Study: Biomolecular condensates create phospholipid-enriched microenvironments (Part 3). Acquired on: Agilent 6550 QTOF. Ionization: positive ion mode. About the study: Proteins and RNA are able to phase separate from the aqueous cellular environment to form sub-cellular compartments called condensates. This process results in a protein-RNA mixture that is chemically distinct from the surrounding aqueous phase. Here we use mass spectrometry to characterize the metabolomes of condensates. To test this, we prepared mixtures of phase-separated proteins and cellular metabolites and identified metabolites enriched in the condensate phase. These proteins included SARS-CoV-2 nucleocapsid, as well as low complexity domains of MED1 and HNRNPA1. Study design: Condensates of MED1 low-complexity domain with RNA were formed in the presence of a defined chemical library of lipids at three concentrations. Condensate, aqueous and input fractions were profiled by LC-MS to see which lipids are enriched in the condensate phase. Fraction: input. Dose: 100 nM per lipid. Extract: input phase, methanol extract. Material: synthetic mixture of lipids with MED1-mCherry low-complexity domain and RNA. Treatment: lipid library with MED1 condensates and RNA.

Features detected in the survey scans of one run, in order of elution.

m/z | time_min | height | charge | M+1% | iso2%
397.368 | 2.01 | 1.0e4 | - | - | -
323.295 | 2.01 | 9.8e3 | - | - | -
252.124 | 2.01 | 9.6e3 | - | - | -
381.334 | 2.01 | 9.4e3 | - | - | -
218.139 | 2.01 | 9.2e3 | - | - | -
204.121 | 2.01 | 9.2e3 | - | - | -
135.116 | 2.01 | 9.0e3 | - | - | -
171.103 | 2.01 | 9.0e3 | - | - | -
439.376 | 2.01 | 8.9e3 | - | - | -
261.166 | 2.01 | 8.4e3 | - | - | -
111.080 | 2.01 | 8.3e3 | - | - | -
191.142 | 2.01 | 8.0e3 | - | - | -
225.113 | 2.01 | 7.7e3 | - | - | -
312.190 | 2.02 | 3.7e4 | - | - | -
301.141 | 2.02 | 2.2e4 | - | - | -
323.186 | 2.02 | 2.0e4 | - | - | -
249.185 | 2.02 | 1.6e4 | - | - | -
357.296 | 2.02 | 1.4e4 | - | - | -
328.288 | 2.02 | 1.3e4 | - | - | -
473.265 | 2.02 | 1.2e4 | - | - | -
281.210 | 2.02 | 1.2e4 | - | - | -
356.319 | 2.02 | 1.1e4 | - | - | -
684.562 | 2.02 | 1.1e4 | - | - | -
210.155 | 2.02 | 9.4e3 | - | - | -
411.383 | 2.02 | 9.3e3 | - | - | -
384.350 | 2.02 | 8.9e3 | - | - | -
355.257 | 2.02 | 8.8e3 | - | - | -
331.260 | 2.02 | 8.8e3 | - | - | -
369.257 | 2.02 | 8.4e3 | - | - | -
414.361 | 2.02 | 7.8e3 | - | - | -
312.211 | 2.04 | 3.0e4 | - | - | -
341.305 | 2.04 | 2.5e4 | - | - | -
253.215 | 2.04 | 1.9e4 | - | - | -
341.196 | 2.04 | 1.9e4 | - | - | -
327.254 | 2.04 | 1.8e4 | - | - | -
89.070 | 2.04 | 1.7e4 | - | - | -
274.201 | 2.04 | 1.7e4 | - | - | -
934.640 | 2.04 | 1.7e4 | - | - | -
265.181 | 2.04 | 1.6e4 | - | - | -
214.121 | 2.04 | 1.4e4 | - | - | -
302.198 | 2.04 | 1.3e4 | - | - | -
180.175 | 2.04 | 1.3e4 | - | - | -
285.134 | 2.04 | 1.3e4 | - | - | -
209.187 | 2.04 | 1.3e4 | - | - | -
399.346 | 2.04 | 1.2e4 | - | - | -
360.274 | 2.04 | 1.2e4 | - | - | -
569.436 | 2.04 | 1.2e4 | - | - | -
706.453 | 2.04 | 1.1e4 | - | - | -
833.640 | 2.04 | 1.1e4 | - | - | -
414.286 | 2.04 | 9.9e3 | - | - | -
284.179 | 2.04 | 8.0e3 | - | - | -
413.361 | 2.04 | 8.0e3 | - | - | -
328.212 | 2.06 | 1.8e4 | - | - | -
255.125 | 2.06 | 1.3e4 | - | - | -
243.123 | 2.06 | 1.2e4 | - | - | -
427.378 | 2.06 | 1.1e4 | - | - | -
157.087 | 2.06 | 1.1e4 | - | - | -
583.415 | 2.06 | 1.0e4 | - | - | -
620.441 | 2.06 | 9.5e3 | - | - | -
439.415 | 2.06 | 8.0e3 | - | - | -
453.375 | 2.06 | 7.8e3 | - | - | -
290.155 | 2.06 | 7.7e3 | - | - | -
289.140 | 2.07 | 4.8e4 | - | - | -
148.060 | 2.07 | 2.8e4 | - | - | -
383.983 | 2.07 | 2.4e4 | - | - | -
330.263 | 2.07 | 1.6e4 | - | - | -
922.010 | 2.07 | 9.6e3 | - | - | -
604.472 | 2.07 | 8.8e3 | - | - | -
276.195 | 2.09 | 4.7e4 | - | - | -
354.229 | 2.09 | 4.5e4 | - | - | -
832.636 | 2.09 | 2.2e4 | - | - | -
536.416 | 2.09 | 2.0e4 | - | - | -
184.169 | 2.09 | 1.4e4 | - | - | -
383.352 | 2.09 | 1.4e4 | - | - | -
114.091 | 2.09 | 1.3e4 | - | - | -
367.359 | 2.09 | 9.6e3 | - | - | -
395.388 | 2.09 | 8.7e3 | - | - | -
808.623 | 2.09 | 8.2e3 | - | - | -
346.010 | 2.11 | 2.2e4 | - | - | -
732.547 | 2.11 | 2.0e4 | 1 | 41 | -
344.209 | 2.11 | 9.1e3 | - | - | -
139.075 | 2.11 | 7.2e3 | - | - | -
287.126 | 2.12 | 1.4e4 | - | - | -
281.201 | 2.12 | 9.7e3 | - | - | -
309.240 | 2.12 | 8.2e3 | - | - | -
729.592 | 2.12 | 8.0e3 | - | - | -
218.103 | 2.14 | 2.9e4 | - | - | -
176.091 | 2.14 | 2.6e4 | - | - | -
585.430 | 2.14 | 1.4e4 | - | - | -
250.131 | 2.14 | 1.4e4 | - | - | -
166.096 | 2.14 | 1.2e4 | - | - | -
273.207 | 2.14 | 9.3e3 | - | - | -
344.281 | 2.16 | 1.2e4 | - | - | -
220.139 | 2.16 | 1.0e4 | - | - | -
601.471 | 2.16 | 9.1e3 | - | - | -
113.035 | 2.16 | 7.5e3 | - | - | -
202.107 | 2.17 | 1.3e4 | - | - | -
700.557 | 2.17 | 1.1e4 | - | - | -
242.181 | 2.17 | 8.3e3 | - | - | -
678.479 | 2.17 | 7.7e3 | - | - | -
610.123 | 2.19 | 1.6e4 | - | - | -
935.644 | 2.19 | 1.2e4 | - | - | -
269.976 | 2.19 | 8.6e3 | - | - | -
196.047 | 2.19 | 8.2e3 | - | - | -
229.191 | 2.21 | 1.0e4 | - | - | -
230.117 | 2.21 | 9.4e3 | - | - | -
665.463 | 2.21 | 7.7e3 | - | - | -
253.136 | 2.21 | 6.5e3 | - | - | -
904.693 | 2.22 | 3.7e4 | 1 | 52 | -
257.212 | 2.22 | 1.2e4 | - | - | -
288.219 | 2.22 | 1.1e4 | - | - | -
383.256 | 2.22 | 7.6e3 | - | - | -
672.526 | 2.22 | 6.6e3 | - | - | -
111.053 | 2.24 | 1.7e4 | - | - | -
318.087 | 2.24 | 9.3e3 | - | - | -
376.342 | 2.24 | 9.0e3 | - | - | -
369.252 | 2.24 | 8.6e3 | - | - | -
461.363 | 2.26 | 1.0e4 | - | - | -
228.136 | 2.26 | 8.8e3 | - | - | -
383.318 | 2.26 | 7.8e3 | - | - | -
100.075 | 2.26 | 7.7e3 | - | - | -
138.091 | 2.26 | 7.5e3 | - | - | -
580.442 | 2.29 | 1.0e4 | - | - | -
125.069 | 2.29 | 9.7e3 | - | - | -
295.973 | 2.29 | 8.6e3 | - | - | -
417.962 | 2.29 | 8.3e3 | - | - | -
660.514 | 2.29 | 7.4e3 | - | - | -
791.592 | 2.31 | 1.8e4 | - | - | -
158.082 | 2.31 | 1.8e4 | - | - | -
268.014 | 2.31 | 1.1e4 | - | - | -
190.107 | 2.31 | 8.7e3 | - | - | -
373.950 | 2.31 | 8.6e3 | - | - | -
261.166 | 2.31 | 7.9e3 | - | - | -
232.161 | 2.31 | 7.6e3 | - | - | -
296.206 | 2.31 | 7.0e3 | - | - | -
313.983 | 2.32 | 1.7e4 | - | - | -
239.159 | 2.32 | 1.7e4 | - | - | -
550.628 | 2.32 | 1.4e4 | - | - | -
35.058 | 2.32 | 1.3e4 | - | - | -
314.267 | 2.32 | 1.0e4 | - | - | -
156.954 | 2.32 | 9.8e3 | - | - | -
64.015 | 2.32 | 9.3e3 | - | - | -
259.192 | 2.32 | 8.8e3 | - | - | -
290.919 | 2.32 | 8.1e3 | - | - | -
496.506 | 2.32 | 7.6e3 | - | - | -
876.661 | 2.34 | 1.6e4 | 1 | 57 | -
372.351 | 2.34 | 8.9e3 | - | - | -
645.498 | 2.34 | 8.8e3 | - | - | -
352.311 | 2.34 | 7.6e3 | - | - | -
722.507 | 2.34 | 7.2e3 | - | - | -
217.082 | 2.34 | 5.9e3 | - | - | -
122.096 | 2.36 | 2.3e4 | - | - | -
229.178 | 2.36 | 7.3e3 | - | - | -
458.469 | 2.36 | 6.9e3 | - | - | -
318.230 | 2.36 | 6.7e3 | - | - | -
614.572 | 2.36 | 6.4e3 | - | - | -
430.440 | 2.36 | 6.0e3 | - | - | -
552.569 | 2.36 | 5.7e3 | - | - | -
234.186 | 2.37 | 2.4e4 | - | - | -
538.444 | 2.37 | 2.0e4 | - | - | -
318.315 | 2.39 | 4.4e4 | - | - | -
540.536 | 2.39 | 1.7e4 | - | - | -
374.377 | 2.39 | 1.6e4 | - | - | -
362.304 | 2.39 | 1.1e4 | - | - | -
232.166 | 2.39 | 1.1e4 | - | - | -
402.408 | 2.39 | 1.0e4 | - | - | -
559.519 | 2.39 | 9.1e3 | - | - | -
440.445 | 2.39 | 8.8e3 | - | - | -
88.038 | 2.39 | 8.3e3 | - | - | -
374.340 | 2.39 | 8.0e3 | - | - | -
388.354 | 2.39 | 7.1e3 | - | - | -
71.036 | 2.39 | 6.9e3 | - | - | -
531.489 | 2.40 | 2.4e4 | 1 | 37 | -
346.346 | 2.40 | 2.3e4 | - | - | -
512.504 | 2.40 | 2.0e4 | - | - | -
223.119 | 2.40 | 1.4e4 | - | - | -
547.517 | 2.40 | 1.3e4 | - | - | -
533.503 | 2.40 | 1.3e4 | - | - | -
744.583 | 2.40 | 1.3e4 | - | - | -
346.310 | 2.40 | 1.3e4 | - | - | -
348.291 | 2.40 | 1.3e4 | - | - | -
545.504 | 2.40 | 1.3e4 | - | - | -
508.544 | 2.40 | 1.1e4 | - | - | -
776.576 | 2.40 | 9.5e3 | - | - | -
388.394 | 2.40 | 9.4e3 | - | - | -
503.457 | 2.42 | 4.5e4 | 1 | 31 | -
208.135 | 2.42 | 3.6e4 | - | - | -
452.482 | 2.42 | 3.3e4 | - | - | -
519.487 | 2.42 | 3.2e4 | 1 | 36 | -
517.473 | 2.42 | 2.6e4 | 1 | 37 | -
505.472 | 2.42 | 2.4e4 | - | - | -
480.513 | 2.42 | 2.2e4 | - | - | -
360.321 | 2.42 | 1.4e4 | - | - | -
242.052 | 2.42 | 1.4e4 | - | - | -
245.138 | 2.42 | 1.0e4 | - | - | -
320.295 | 2.42 | 9.9e3 | - | - | -
348.324 | 2.42 | 9.0e3 | - | - | -
362.341 | 2.42 | 7.6e3 | - | - | -
360.362 | 2.44 | 4.3e4 | - | - | -
318.279 | 2.44 | 2.5e4 | - | - | -
320.257 | 2.44 | 2.1e4 | - | - | -
332.293 | 2.44 | 2.0e4 | - | - | -
260.236 | 2.44 | 2.0e4 | - | - | -
359.315 | 2.44 | 1.8e4 | - | - | -
292.265 | 2.44 | 1.6e4 | - | - | -
334.273 | 2.44 | 1.6e4 | - | - | -
483.380 | 2.44 | 1.4e4 | - | - | -
376.342 | 2.44 | 1.3e4 | - | - | -
334.312 | 2.44 | 1.2e4 | - | - | -
306.279 | 2.44 | 1.2e4 | - | - | -
302.282 | 2.44 | 1.2e4 | - | - | -
344.327 | 2.44 | 1.1e4 | - | - | -
245.100 | 2.44 | 9.3e3 | - | - | -
708.489 | 2.44 | 8.6e3 | - | - | -
347.330 | 2.44 | 8.3e3 | - | - | -
412.414 | 2.44 | 7.9e3 | - | - | -
298.346 | 2.46 | 3.7e4 | - | - | -
298.310 | 2.46 | 3.2e4 | - | - | -
306.242 | 2.46 | 2.7e4 | - | - | -
304.263 | 2.46 | 2.6e4 | - | - | -
264.233 | 2.46 | 2.0e4 | - | - | -
478.322 | 2.46 | 1.8e4 | - | - | -
288.266 | 2.46 | 1.6e4 | - | - | -
278.249 | 2.46 | 1.5e4 | - | - | -
366.371 | 2.46 | 1.4e4 | - | - | -
232.205 | 2.46 | 1.3e4 | - | - | -
274.252 | 2.46 | 1.1e4 | - | - | -
354.373 | 2.46 | 1.1e4 | - | - | -
240.148 | 2.46 | 1.0e4 | - | - | -
329.258 | 2.46 | 9.9e3 | - | - | -
287.226 | 2.46 | 9.2e3 | - | - | -
384.382 | 2.46 | 8.8e3 | - | - | -
352.320 | 2.46 | 8.3e3 | - | - | -
370.365 | 2.46 | 7.7e3 | - | - | -
290.248 | 2.47 | 3.0e4 | - | - | -
236.201 | 2.47 | 2.7e4 | - | - | -
224.129 | 2.47 | 1.7e4 | - | - | -
206.154 | 2.47 | 1.3e4 | - | - | -
342.334 | 2.47 | 1.3e4 | - | - | -
212.059 | 2.47 | 1.3e4 | - | - | -
330.267 | 2.47 | 1.1e4 | - | - | -
356.351 | 2.47 | 1.0e4 | - | - | -
298.249 | 2.47 | 8.9e3 | - | - | -
360.278 | 2.47 | 8.5e3 | - | - | -
300.216 | 2.47 | 8.5e3 | - | - | -
603.534 | 2.47 | 7.9e3 | - | - | -
334.203 | 2.47 | 7.9e3 | - | - | -
317.057 | 2.49 | 4.3e4 | - | - | -
288.181 | 2.49 | 3.4e4 | 1 | 27 | -
270.279 | 2.49 | 3.3e4 | - | - | -
276.232 | 2.49 | 3.2e4 | - | - | -
948.719 | 2.49 | 2.7e4 | 1 | 54 | -
216.159 | 2.49 | 2.5e4 | - | - | -
250.216 | 2.49 | 2.5e4 | - | - | -
223.210 | 2.49 | 2.3e4 | - | - | -
222.186 | 2.49 | 2.2e4 | - | - | -
282.279 | 2.49 | 1.8e4 | - | - | -
331.282 | 2.49 | 1.6e4 | - | - | -
543.145 | 2.49 | 1.5e4 | - | - | -
247.171 | 2.49 | 1.3e4 | - | - | -
252.237 | 2.49 | 1.3e4 | - | - | -
115.075 | 2.49 | 1.3e4 | - | - | -
169.000 | 2.49 | 1.3e4 | - | - | -
198.044 | 2.49 | 1.1e4 | - | - | -
270.218 | 2.49 | 1.1e4 | - | - | -
322.317 | 2.49 | 9.8e3 | - | - | -
372.345 | 2.49 | 9.6e3 | - | - | -
322.293 | 2.49 | 8.7e3 | - | - | -
344.227 | 2.49 | 8.2e3 | - | - | -
271.061 | 2.50 | 4.1e4 | - | - | -
196.046 | 2.50 | 3.6e4 | - | - | -
117.048 | 2.50 | 3.5e4 | - | - | -
194.155 | 2.50 | 2.8e4 | - | - | -
149.009 | 2.50 | 2.6e4 | - | - | -
263.214 | 2.50 | 2.2e4 | - | - | -
258.242 | 2.50 | 2.2e4 | - | - | -
263.235 | 2.50 | 2.1e4 | - | - | -
227.170 | 2.50 | 1.8e4 | - | - | -
530.224 | 2.50 | 1.7e4 | - | - | -
233.191 | 2.50 | 1.7e4 | - | - | -
242.248 | 2.50 | 1.6e4 | - | - | -
207.190 | 2.50 | 1.4e4 | - | - | -
298.276 | 2.50 | 1.2e4 | - | - | -
248.165 | 2.50 | 1.1e4 | - | - | -
272.225 | 2.50 | 1.1e4 | - | - | -
270.246 | 2.50 | 9.5e3 | - | - | -
218.190 | 2.50 | 8.6e3 | - | - | -
327.077 | 2.50 | 7.7e3 | - | - | -
488.177 | 2.50 | 7.0e3 | - | - | -
262.214 | 2.52 | 4.5e4 | - | - | -
219.138 | 2.52 | 4.3e4 | - | - | -
264.196 | 2.52 | 3.9e4 | - | - | -
380.015 | 2.52 | 3.7e4 | - | - | -
228.232 | 2.52 | 3.7e4 | - | - | -
178.159 | 2.52 | 3.6e4 | - | - | -
195.186 | 2.52 | 3.6e4 | - | - | -
163.075 | 2.52 | 3.3e4 | - | - | -
502.193 | 2.52 | 3.2e4 | 1 | 33 | -
250.180 | 2.52 | 2.8e4 | - | - | -
364.074 | 2.52 | 1.9e4 | - | - | -
180.138 | 2.52 | 1.7e4 | - | - | -
210.116 | 2.52 | 1.6e4 | - | - | -
817.644 | 2.52 | 1.4e4 | - | - | -
313.146 | 2.52 | 1.0e4 | - | - | -
537.138 | 2.52 | 9.2e3 | - | - | -
256.228 | 2.52 | 8.9e3 | - | - | -
274.204 | 2.52 | 8.4e3 | - | - | -
290.269 | 2.54 | 3.9e4 | - | - | -
181.169 | 2.54 | 3.6e4 | - | - | -
248.201 | 2.54 | 2.9e4 | - | - | -
137.096 | 2.54 | 2.7e4 | - | - | -
222.148 | 2.54 | 2.3e4 | - | - | -
238.179 | 2.54 | 2.2e4 | - | - | -
166.122 | 2.54 | 2.1e4 | - | - | -
532.012 | 2.54 | 1.5e4 | - | - | -
97.065 | 2.54 | 1.4e4 | - | - | -
239.161 | 2.54 | 1.4e4 | - | - | -
507.148 | 2.54 | 9.5e3 | - | - | -
167.154 | 2.55 | 3.3e4 | - | - | -
236.165 | 2.55 | 3.2e4 | - | - | -
164.143 | 2.55 | 3.1e4 | - | - | -
242.177 | 2.55 | 2.4e4 | - | - | -
500.040 | 2.57 | 4.6e4 | - | - | -
234.186 | 2.57 | 2.5e4 | - | - | -
153.090 | 2.57 | 2.2e4 | - | - | -
196.134 | 2.57 | 2.1e4 | - | - | -
221.174 | 2.57 | 1.1e4 | - | - | -
448.155 | 2.59 | 3.9e4 | - | - | -
450.153 | 2.59 | 3.0e4 | - | - | -
139.086 | 2.62 | 3.8e4 | - | - | -
368.255 | 2.62 | 2.5e4 | - | - | -
834.616 | 2.62 | 1.9e4 | - | - | -
307.300 | 2.65 | 3.0e4 | - | - | -
151.097 | 2.67 | 3.3e4 | - | - | -
241.180 | 2.69 | 2.9e4 | - | - | -
129.066 | 2.70 | 3.5e4 | - | - | -
227.165 | 2.70 | 2.5e4 | - | - | -
144.066 | 2.72 | 3.7e4 | - | - | -
237.222 | 2.72 | 3.3e4 | - | - | -
227.200 | 2.72 | 2.6e4 | - | - | -
225.149 | 2.74 | 4.2e4 | - | - | -
283.226 | 2.74 | 2.3e4 | - | - | -
291.264 | 2.75 | 2.8e4 | - | - | -
285.207 | 2.75 | 2.0e4 | - | - | -
277.251 | 2.77 | 2.5e4 | - | - | -
245.100 | 2.77 | 2.4e4 | - | - | -
213.185 | 2.77 | 2.3e4 | - | - | -
284.295 | 2.77 | 2.0e4 | - | - | -
236.165 | 2.79 | 2.0e4 | - | - | -
860.667 | 2.80 | 3.9e4 | 1 | 50 | -
209.154 | 2.80 | 2.8e4 | - | - | -
263.234 | 2.80 | 2.4e4 | - | - | -
279.161 | 2.80 | 2.4e4 | - | - | -
307.202 | 2.80 | 2.0e4 | - | - | -
342.228 | 2.80 | 1.9e4 | - | - | -
239.155 | 2.80 | 1.9e4 | - | - | -
217.105 | 2.82 | 3.6e4 | - | - | -
992.746 | 2.82 | 2.1e4 | - | - | -
212.152 | 2.83 | 3.5e4 | - | - | -
89.070 | 2.83 | 2.6e4 | - | - | -
832.635 | 2.83 | 1.9e4 | - | - | -
218.104 | 2.85 | 2.9e4 | - | - | -
247.093 | 2.88 | 4.3e4 | - | - | -
223.206 | 2.90 | 4.0e4 | - | - | -
260.167 | 2.92 | 4.6e4 | - | - | -
238.152 | 2.98 | 2.6e4 | - | - | -
254.182 | 2.98 | 2.3e4 | - | - | -
279.169 | 2.98 | 1.8e4 | - | - | -
263.240 | 3.00 | 2.2e4 | - | - | -
227.208 | 3.00 | 2.2e4 | - | - | -
292.122 | 3.02 | 4.6e4 | - | - | -
237.229 | 3.02 | 3.0e4 | - | - | -
121.057 | 3.05 | 2.8e4 | - | - | -
149.024 | 3.05 | 2.4e4 | - | - | -
122.103 | 3.05 | 2.4e4 | - | - | -
129.073 | 3.07 | 3.6e4 | - | - | -
295.204 | 3.07 | 3.4e4 | - | - | -
219.183 | 3.07 | 3.4e4 | - | - | -
208.178 | 3.07 | 2.3e4 | - | - | -
241.221 | 3.07 | 2.2e4 | - | - | -
277.260 | 3.07 | 1.9e4 | - | - | -
307.308 | 3.07 | 1.8e4 | - | - | -
904.693 | 3.08 | 4.2e4 | 1 | 56 | -
307.209 | 3.08 | 2.0e4 | - | - | -
121.047 | 3.10 | 3.6e4 | - | - | -
213.193 | 3.12 | 2.1e4 | - | - | -
220.178 | 3.13 | 4.4e4 | - | - | -
143.089 | 3.13 | 4.4e4 | - | - | -
170.125 | 3.13 | 3.4e4 | - | - | -
278.202 | 3.15 | 4.0e4 | - | - | -
89.071 | 3.17 | 2.8e4 | - | - | -
876.662 | 3.18 | 2.1e4 | - | - | -
177.090 | 3.23 | 2.0e4 | - | - | -
295.196 | 3.25 | 3.2e4 | - | - | -
261.133 | 3.30 | 4.3e4 | - | - | -
901.237 | 3.31 | 2.5e4 | - | - | -
208.171 | 3.35 | 2.1e4 | - | - | -
213.187 | 3.35 | 1.9e4 | - | - | -
236.097 | 3.37 | 2.1e4 | - | - | -
834.615 | 3.38 | 3.9e4 | - | - | -
